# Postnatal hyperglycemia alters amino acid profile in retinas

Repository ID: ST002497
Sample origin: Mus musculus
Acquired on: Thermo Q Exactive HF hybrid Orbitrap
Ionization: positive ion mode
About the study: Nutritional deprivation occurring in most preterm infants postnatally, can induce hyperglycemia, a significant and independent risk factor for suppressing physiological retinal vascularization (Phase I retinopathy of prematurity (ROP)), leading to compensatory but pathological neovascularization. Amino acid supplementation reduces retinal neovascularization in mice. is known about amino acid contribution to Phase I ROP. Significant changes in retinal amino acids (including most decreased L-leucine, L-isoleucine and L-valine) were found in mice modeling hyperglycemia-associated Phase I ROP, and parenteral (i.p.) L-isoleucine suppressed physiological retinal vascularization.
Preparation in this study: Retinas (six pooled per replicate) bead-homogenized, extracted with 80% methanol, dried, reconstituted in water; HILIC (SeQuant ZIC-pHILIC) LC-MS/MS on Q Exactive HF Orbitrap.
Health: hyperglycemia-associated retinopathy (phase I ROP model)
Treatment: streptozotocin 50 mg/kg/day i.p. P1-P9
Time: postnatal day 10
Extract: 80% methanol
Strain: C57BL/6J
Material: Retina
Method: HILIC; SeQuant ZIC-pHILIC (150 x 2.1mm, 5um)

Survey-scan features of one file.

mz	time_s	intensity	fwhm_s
115.4042	666	1.8e5	10
222.7966	668	4.1e5	14
279.2494	668	2.4e5	29
88.3567	668	1.8e5	21
252.1438	671	1.6e5	83
156.1114	672	2.4e5	13
164.0845	672	1.8e5	6
194.0658	672	1.2e5	6
127.0729	672	1.2e5	11
174.0871	674	4.0e5	16
465.0989	674	1.6e5	9
186.1055	674	1.5e5	8
226.1896	674	8.8e4	16
156.0413	675	2.4e5	11
427.0685	675	2.2e5	8
118.0795	675	2.1e5	18
552.0837	675	2.1e5	10
444.0947	675	1.5e5	8
473.1194	677	2.2e5	13
157.0737	677	2.0e5	10
536.0885	677	1.3e5	9
95.0609	677	1.1e5	11
367.1496	678	2.5e5	16
126.0737	678	2.3e5	17
594.0910	678	1.9e5	12
156.1121	678	1.6e5	21
126.1241	678	1.5e5	18
112.0396	678	1.1e5	18
126.0055	678	1.1e5	20
321.1146	678	9.3e4	12
250.9656	680	2.9e5	14
469.0761	680	2.8e5	14
860.1145	680	2.4e5	11
768.1217	680	2.2e5	11
358.1638	680	1.7e5	23
111.0251	680	1.5e5	18
187.0380	680	1.3e5	18
111.0268	682	2.8e5	12
876.1105	682	2.5e5	12
146.9480	682	2.4e5	18
558.1205	682	2.2e5	14
631.1407	682	2.1e5	15
147.5706	682	2.0e5	12
395.0734	682	2.0e5	14
233.0588	682	1.5e5	14
304.1612	682	1.5e5	14
146.9515	682	1.4e5	15
125.6315	682	1.4e5	15
127.9914	682	1.4e5	15
893.1357	682	1.3e5	7
128.0439	682	1.3e5	15
362.0517	682	1.2e5	12
222.7939	682	1.1e5	15
382.0378	682	1.1e5	10
862.1118	682	1.0e5	15
126.4145	682	1.0e5	17
147.1154	682	9.5e4	12
397.1055	684	4.4e5	17
683.1360	684	3.8e5	14
250.9635	684	3.0e5	9
523.0479	684	2.1e5	15
985.1298	684	1.6e5	9
808.1503	684	1.5e5	12
230.1214	684	1.5e5	18
146.0606	684	1.4e5	12
143.0177	684	1.4e5	17
645.1029	684	1.1e5	11
394.0751	684	9.7e4	11
84.0592	686	4.0e5	22
772.1512	686	3.2e5	12
398.0328	686	2.9e5	18
92.0375	686	2.8e5	37
179.0482	686	2.8e5	17
295.0262	686	1.8e5	17
219.0973	686	1.5e5	14
127.9921	686	1.4e5	15
897.1645	686	1.4e5	10
308.1901	686	1.3e5	19
143.0794	686	1.1e5	18
543.1749	687	1.6e5	13
273.0180	687	1.0e5	21
774.1456	687	9.1e4	11
130.1304	689	3.0e5	15
146.5838	689	2.1e5	19
147.5710	689	1.6e5	7
296.1159	689	1.1e5	14
84.0309	691	4.0e5	13
150.0840	691	1.2e5	11
171.0359	691	9.7e4	22
124.0873	691	9.4e4	7
147.1412	692	4.0e5	18
149.0829	692	3.9e5	20
148.0270	692	3.5e5	7
169.0582	692	3.2e5	19
147.0128	692	2.8e5	7
191.0660	692	2.4e5	21
147.1108	692	2.2e5	9
146.5871	692	1.5e5	20
147.5676	692	1.3e5	21
85.0420	692	8.3e4	19
330.0729	692	6.6e4	17
147.1402	693	4.0e5	16
85.0290	693	1.9e5	28
216.0630	693	1.9e5	11
258.0752	693	1.5e5	11
773.1334	693	1.0e5	11
294.1482	693	9.0e4	11
648.1192	695	2.3e5	9
361.1825	695	2.3e5	12
288.0744	695	1.2e5	14
137.0458	695	7.2e4	8
384.1147	696	2.5e5	12
199.1802	696	1.4e5	31
148.1586	696	1.1e5	8
131.0815	696	9.8e4	14
222.8011	696	8.8e4	19
545.1427	696	8.1e4	9
338.3414	696	7.0e4	13
525.1001	696	6.7e4	6
229.0849	698	1.2e5	8
183.9821	700	3.4e5	10
131.0339	700	1.6e5	11
559.1169	700	1.4e5	8
434.1023	700	1.2e5	10
288.1186	700	1.2e5	13
155.0427	700	1.1e5	17
184.1625	701	4.3e5	21
87.0559	701	1.9e5	14
295.1133	701	1.6e5	11
136.0636	701	1.5e5	11
87.0581	701	1.4e5	22
177.0998	701	1.4e5	13
89.0555	701	1.3e5	8
147.9950	701	1.3e5	13
359.1684	701	1.1e5	14
491.1565	701	1.1e5	27
130.0976	701	7.4e4	14
470.1434	701	6.1e4	14
315.1424	703	1.9e5	19
263.0498	703	1.9e5	32
104.0324	703	1.9e5	21
184.2475	703	1.6e5	14
456.0841	703	1.4e5	8
176.1459	703	1.1e5	11
331.0694	705	3.1e5	18
184.0316	705	2.9e5	17
184.2531	705	2.6e5	21
331.1261	705	2.5e5	9
183.3883	705	2.1e5	14
184.7606	705	2.1e5	14
184.1034	705	1.7e5	17
184.2453	705	1.4e5	18
183.9067	705	1.3e5	8
148.1579	705	1.3e5	9
184.1383	705	9.5e4	9
184.0051	705	9.2e4	16
88.0649	705	6.8e4	18
185.1214	706	3.5e5	15
353.1081	706	2.9e5	11
156.0417	706	2.5e5	19
140.0106	706	2.3e5	25
264.0471	706	1.8e5	26
184.7624	706	1.2e5	14
79.0424	706	1.1e5	17
279.2521	706	9.6e4	23
736.3001	706	7.3e4	17
82.0658	708	4.1e5	17
104.1072	708	3.2e5	17
183.3842	708	2.9e5	11
184.7658	708	2.5e5	16
339.1077	708	2.5e5	12
514.1357	708	2.1e5	11
127.0867	708	1.9e5	9
461.6214	708	1.3e5	32
904.7786	708	1.2e5	20
359.1211	708	1.1e5	7
892.2805	708	1.1e5	15
860.5802	708	1.0e5	15
103.7783	708	1.0e5	16
78.2672	708	9.8e4	25
133.8424	708	7.5e4	18
88.3564	708	6.0e4	17
287.1363	709	3.3e5	13
166.0262	709	2.7e5	20
184.2544	709	2.6e5	9
367.2645	709	2.2e5	11
381.1027	709	2.1e5	11
184.0375	709	2.0e5	12
183.8945	709	1.8e5	17
183.8989	709	1.5e5	18
103.7797	709	7.3e4	8
68.0502	711	3.9e5	14
118.0864	711	2.7e5	13
120.1021	711	2.2e5	17
367.0091	711	1.8e5	6
345.1053	711	1.4e5	12
105.0546	711	1.2e5	16
297.5878	712	2.0e5	12
184.3750	712	1.4e5	21
183.7706	712	1.2e5	17
